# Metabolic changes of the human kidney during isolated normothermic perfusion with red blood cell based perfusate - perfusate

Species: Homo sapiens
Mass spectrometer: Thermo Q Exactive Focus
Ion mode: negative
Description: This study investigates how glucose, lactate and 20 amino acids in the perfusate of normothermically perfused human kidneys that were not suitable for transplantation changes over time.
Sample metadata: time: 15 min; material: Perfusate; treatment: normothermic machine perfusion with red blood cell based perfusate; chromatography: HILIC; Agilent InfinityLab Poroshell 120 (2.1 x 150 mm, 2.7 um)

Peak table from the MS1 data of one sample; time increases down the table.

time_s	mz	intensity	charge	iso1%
694	292.923	1.0e5	-	-
694	291.108	5.4e4	-	-
694	159.077	4.8e4	-	-
694	197.895	1.9e5	1	13
694	178.951	8.8e4	-	-
694	178.884	5.0e4	-	-
694	245.015	4.5e4	-	-
694	159.965	3.7e4	-	-
694	203.019	3.6e4	-	-
694	288.949	3.3e4	-	-
695	349.098	8.2e4	-	-
695	162.041	7.2e4	-	-
695	203.916	4.2e4	-	-
695	439.086	4.1e4	-	-
695	364.055	3.8e4	-	-
695	234.933	1.7e5	-	-
695	386.039	1.4e5	1	12
695	167.057	1.1e5	-	-
695	181.900	6.0e4	-	-
695	229.002	3.3e4	-	-
695	314.889	1.5e5	-	-
695	174.894	1.1e5	-	-
695	314.899	1.0e5	-	-
695	186.964	4.3e4	-	-
695	125.900	4.2e4	-	-
695	154.014	3.9e4	-	-
695	228.004	3.8e4	-	-
695	158.962	3.5e4	-	-
695	207.014	3.1e4	-	-
696	370.910	1.9e5	-	-
696	541.053	7.1e4	-	-
697	143.970	3.3e4	-	-
697	123.902	1.1e5	-	-
697	484.025	3.8e4	-	-
698	138.019	6.5e4	-	-
698	546.873	3.6e4	-	-
698	294.915	2.1e5	-	-
698	136.991	5.2e4	-	-
698	235.973	2.9e5	-	-
698	79.966	3.8e4	-	-
699	446.872	5.5e4	-	-
699	74.033	4.0e4	-	-
699	202.948	8.3e4	-	-
699	470.879	8.1e4	-	-
699	709.029	8.1e4	-	-
699	273.937	7.5e4	-	-
699	111.000	6.9e4	-	-
699	162.982	6.7e4	-	-
699	274.919	4.6e4	-	-
700	201.026	1.9e5	-	-
700	270.908	1.5e5	-	-
700	260.077	1.0e5	-	-
700	450.900	6.9e4	-	-
700	465.041	7.7e4	-	-
701	393.877	2.3e5	-	-
701	209.030	1.8e5	-	-
701	348.865	1.0e5	-	-
701	436.883	6.6e4	-	-
701	434.986	1.8e5	-	-
701	294.890	8.7e4	-	-
701	149.009	2.5e5	-	-
701	212.912	2.0e5	-	-
701	584.976	1.7e5	-	-
702	184.985	2.6e5	-	-
702	639.006	2.7e5	-	-
702	751.833	2.4e5	-	-
702	388.876	1.7e5	-	-
702	439.086	1.6e5	-	-
702	115.003	1.2e5	-	-
702	624.860	2.7e5	-	-
702	353.927	2.2e5	-	-
703	256.947	2.6e5	-	-
703	467.047	2.3e5	-	-
703	366.982	2.1e5	-	-
703	813.963	2.1e5	-	-
703	584.799	1.9e5	-	-
703	186.929	1.3e5	-	-
703	76.979	3.0e5	-	-
703	174.899	2.9e5	-	-
703	995.327	2.7e5	-	-
703	78.956	2.5e5	-	-
703	626.837	2.1e5	-	-
703	820.370	2.0e5	-	-
703	839.813	1.9e5	-	-
703	70.419	1.1e5	-	-
703	121.039	2.2e5	-	-
703	202.988	1.9e5	-	-
703	802.798	1.6e5	-	-
703	388.867	1.3e5	-	-
704	704.849	3.0e5	-	-
704	724.827	2.3e5	-	-
704	879.306	2.3e5	-	-
704	177.964	2.0e5	-	-
704	935.892	1.6e5	-	-
704	889.794	2.2e5	-	-
704	548.844	1.8e5	-	-
704	907.852	1.5e5	-	-
704	730.805	1.3e5	-	-
704	117.004	9.0e4	-	-
705	86.974	2.6e5	-	-
705	731.892	2.1e5	-	-
705	534.870	1.7e5	-	-
705	205.035	2.6e5	-	-
705	445.034	2.5e5	-	-
705	234.975	2.0e5	-	-
705	555.342	2.9e5	-	-
705	703.347	2.5e5	-	-
705	394.836	2.4e5	-	-
705	625.855	2.1e5	-	-
706	118.998	9.9e4	-	-
706	819.871	1.9e5	-	-
706	663.852	1.4e5	-	-
706	636.822	1.7e5	-	-
706	554.843	2.5e5	-	-
707	372.890	2.2e5	-	-
707	802.798	1.7e5	-	-
707	801.816	2.8e5	-	-
707	714.818	1.7e5	-	-
707	974.273	1.4e5	-	-
707	642.823	1.2e5	-	-
708	450.844	1.4e5	-	-
708	555.843	1.0e5	-	-
708	76.979	2.2e5	-	-
708	111.009	1.8e5	-	-
708	93.981	1.5e5	-	-
708	366.982	1.9e5	-	-
708	272.887	1.8e5	-	-
708	446.027	1.4e5	-	-
709	568.839	2.3e5	-	-
709	977.773	1.3e5	-	-
709	123.022	1.2e5	-	-
709	388.867	1.8e5	-	-
709	115.076	1.0e5	-	-
710	252.944	1.7e5	-	-
710	350.049	1.7e5	-	-
710	570.800	1.6e5	-	-
710	313.355	1.1e5	-	-
710	818.785	7.8e4	-	-
710	403.832	1.8e5	-	-
710	357.909	2.0e5	-	-
710	640.002	1.4e5	-	-
711	320.062	2.9e5	-	-
711	159.102	1.7e5	-	-
711	394.872	1.5e5	-	-
711	496.026	9.4e4	-	-
711	268.938	1.3e5	-	-
712	166.975	3.0e5	-	-
712	186.929	2.1e5	-	-
712	177.964	1.8e5	-	-
712	103.040	1.6e5	-	-
712	284.267	1.3e5	-	-
712	161.045	1.3e5	-	-
713	172.901	1.3e5	-	-
713	195.935	2.5e5	-	-
713	412.847	1.8e5	-	-
713	185.941	1.7e5	-	-
713	276.880	8.3e4	-	-
713	174.905	2.3e5	-	-
713	201.412	1.9e5	-	-
714	76.979	1.8e5	-	-
714	196.914	2.3e5	-	-
714	467.047	1.2e5	-	-
714	801.815	9.8e4	-	-
714	813.963	8.0e4	-	-
714	116.071	6.7e4	-	-
714	174.900	2.1e5	-	-
714	436.884	8.4e4	-	-
714	139.081	5.3e4	-	-
715	270.908	9.5e4	-	-
715	96.960	7.6e4	-	-
715	173.742	1.3e5	-	-
715	176.183	1.3e5	-	-
715	294.890	9.3e4	-	-
715	446.027	8.6e4	-	-
715	294.998	7.6e4	-	-
715	161.045	1.0e5	-	-
716	625.856	1.0e5	-	-
716	87.045	5.9e4	-	-
716	324.936	4.9e4	-	-
716	175.006	2.0e5	-	-
716	351.100	1.9e5	-	-
716	165.951	1.4e5	-	-
716	131.071	6.9e4	-	-
716	76.979	1.4e5	-	-
716	193.911	1.3e5	-	-
716	182.093	9.3e4	-	-
717	186.929	1.2e5	-	-
717	162.893	1.3e5	-	-
717	167.057	8.7e4	-	-
717	366.044	8.5e4	-	-
717	162.982	6.6e4	-	-
717	256.871	6.6e4	-	-
717	90.028	5.8e4	-	-
717	401.336	4.9e4	-	-
717	378.912	7.6e4	-	-
717	359.109	5.8e4	-	-
718	78.956	1.9e5	-	-
718	159.893	1.1e5	-	-
718	264.952	9.6e4	-	-
718	152.035	6.2e4	-	-
718	302.836	5.2e4	-	-
718	156.005	1.0e5	-	-
718	351.091	1.6e5	-	-
718	625.855	7.5e4	-	-
718	124.040	6.4e4	-	-
718	465.041	5.2e4	-	-
718	171.139	9.9e4	-	-
718	201.025	9.0e4	-	-
719	171.102	1.0e5	-	-
719	276.880	7.8e4	-	-
719	116.071	6.1e4	-	-
719	131.071	6.0e4	-	-
719	714.818	4.3e4	-	-
719	425.079	6.2e4	-	-
719	161.045	9.2e4	-	-
719	902.749	6.1e4	-	-
719	624.859	5.6e4	-	-
720	360.948	6.2e4	-	-
720	171.139	9.6e4	-	-
720	801.815	6.4e4	-	-
720	111.020	5.3e4	-	-
720	315.253	4.4e4	-	-
720	182.093	7.7e4	-	-
721	156.895	1.4e5	-	-
721	268.938	4.4e4	-	-
721	90.028	7.2e4	-	-
721	157.087	5.7e4	-	-
721	96.976	3.2e4	-	-
721	887.320	4.6e4	-	-
722	332.083	1.2e5	-	-
722	194.409	1.2e5	-	-
722	440.916	4.7e4	-	-
722	503.160	4.0e4	-	-
722	394.883	5.4e4	-	-
722	140.986	4.1e4	-	-
723	307.876	2.1e5	-	-
723	174.908	1.6e5	-	-
723	348.816	1.2e5	-	-
723	985.760	5.3e4	-	-
723	127.001	5.2e4	-	-
723	187.107	8.8e4	-	-
723	162.982	8.2e4	-	-
723	897.781	5.9e4	-	-
723	311.352	5.7e4	-	-
723	157.087	5.0e4	-	-
723	373.905	4.3e4	-	-
723	253.217	4.3e4	-	-
723	306.875	1.8e5	-	-
723	256.871	6.8e4	-	-
723	585.970	4.0e4	-	-
723	312.856	3.5e4	-	-
724	182.093	7.6e4	-	-
724	219.175	6.3e4	-	-
724	916.761	6.1e4	-	-
724	360.957	5.8e4	-	-
724	395.857	5.8e4	-	-
724	87.045	4.9e4	-	-
724	909.754	3.6e4	-	-
724	79.957	3.3e4	-	-
724	393.856	8.3e4	-	-
724	171.139	8.2e4	-	-
724	111.000	7.0e4	-	-
724	125.900	5.3e4	-	-
724	254.370	5.1e4	-	-
725	167.057	9.5e4	-	-
725	315.254	3.4e4	-	-
725	740.802	1.7e5	-	-
725	414.980	1.5e5	-	-
725	565.843	7.2e4	-	-
725	76.979	6.8e4	-	-
725	484.025	5.1e4	-	-
725	310.898	4.5e4	-	-
725	113.024	3.4e4	-	-
725	182.093	8.1e4	-	-
725	149.071	6.4e4	-	-
725	136.991	4.7e4	-	-
726	721.824	1.4e5	-	-
726	633.843	9.0e4	-	-
726	166.023	5.4e4	-	-
726	143.035	3.7e4	-	-
726	476.857	3.3e4	-	-
726	76.979	8.6e4	-	-
726	168.050	7.1e4	-	-
726	157.087	6.4e4	-	-
726	116.071	6.0e4	-	-
726	288.083	4.3e4	-	-
727	205.159	5.5e4	-	-
727	350.739	6.8e4	-	-
727	125.900	5.8e4	-	-
727	566.839	1.3e5	-	-
727	171.139	8.5e4	-	-
727	196.895	6.2e4	-	-
727	308.877	5.5e4	-	-
727	199.170	5.3e4	-	-
728	115.007	2.7e5	-	-
728	327.839	5.5e4	-	-
728	444.796	4.4e4	-	-
728	175.006	1.2e5	-	-
728	76.979	8.0e4	-	-
728	174.904	6.2e4	-	-
728	122.033	3.6e4	-	-
728	140.011	2.0e5	-	-
728	675.960	6.2e4	-	-
729	276.972	8.2e4	-	-
729	652.821	7.4e4	-	-
729	119.070	4.2e4	-	-
729	935.740	3.4e4	-	-
729	847.759	3.1e4	-	-
729	241.012	1.1e5	-	-
729	123.022	1.1e5	-	-
729	486.853	7.4e4	-	-
729	797.888	5.4e4	-	-
729	671.798	4.8e4	-	-
729	234.378	4.2e4	-	-
729	240.020	6.6e4	-	-
729	351.100	5.1e4	-	-
730	182.093	6.3e4	-	-
730	759.778	3.8e4	-	-
730	175.023	7.1e4	-	-
730	156.012	4.4e4	-	-
730	145.050	3.7e4	-	-
731	501.000	5.7e4	-	-
731	476.858	4.3e4	-	-
731	248.973	4.1e4	-	-
731	678.705	4.1e4	-	-
731	172.958	7.1e4	-	-
731	274.938	3.9e4	-	-
731	294.893	3.9e4	-	-
731	115.007	3.0e5	-	-
731	430.832	6.3e4	-	-
731	157.087	5.6e4	-	-
731	117.056	4.3e4	-	-
732	467.047	1.2e5	-	-
732	182.093	7.5e4	-	-
732	199.170	6.0e4	-	-
732	452.936	5.0e4	-	-
732	350.740	4.6e4	-	-
732	153.992	4.1e4	-	-
732	229.119	3.8e4	-	-
732	332.871	3.6e4	-	-
732	384.055	2.2e5	-	-
732	274.931	2.3e5	-	-
732	778.756	8.7e4	-	-
732	157.043	7.7e4	-	-
732	351.096	5.4e4	-	-
732	264.961	5.4e4	-	-
732	272.879	4.9e4	-	-
732	212.996	3.9e4	-	-
732	151.039	3.1e4	-	-
733	389.880	1.6e5	-	-
733	481.987	7.9e4	-	-
733	342.316	7.6e4	-	-
733	205.159	5.6e4	-	-
733	160.968	4.5e4	-	-
733	398.914	3.4e4	-	-
733	372.890	3.3e4	-	-
733	187.107	7.6e4	-	-
733	194.946	1.3e5	-	-
734	428.830	2.0e5	-	-
734	174.012	6.5e4	-	-
734	296.873	6.4e4	-	-
734	350.747	5.0e4	-	-
734	482.032	4.2e4	-	-
734	115.007	2.9e5	-	-
734	346.855	1.2e5	-	-
734	311.892	9.5e4	-	-
734	171.139	8.8e4	-	-
734	156.893	8.6e4	-	-
734	604.794	7.2e4	-	-
734	311.352	3.2e4	-	-
734	250.868	1.5e5	-	-
734	254.370	5.9e4	-	-
734	256.966	4.6e4	-	-
735	640.751	9.0e4	-	-
735	276.880	5.2e4	-	-
735	96.976	4.4e4	-	-
735	192.957	2.7e5	-	-
735	294.902	6.4e4	-	-
735	309.899	5.2e4	-	-
735	236.861	4.8e4	-	-
735	159.893	3.6e4	-	-
735	476.858	3.5e4	-	-
735	828.781	3.4e4	-	-
735	464.788	2.7e5	-	-
735	258.918	7.9e4	-	-
735	168.050	7.3e4	-	-
735	446.073	6.6e4	-	-
735	171.006	5.2e4	-	-
735	430.298	4.2e4	-	-
735	455.080	3.7e4	-	-
735	445.793	3.5e4	-	-
736	115.007	3.0e5	-	-
736	139.975	1.6e5	-	-
736	408.866	1.3e5	-	-
736	290.934	4.5e4	-	-
736	160.949	1.6e5	-	-
736	159.992	1.1e5	-	-
736	348.844	9.8e4	-	-
736	410.845	6.5e4	-	-
736	466.787	6.2e4	-	-
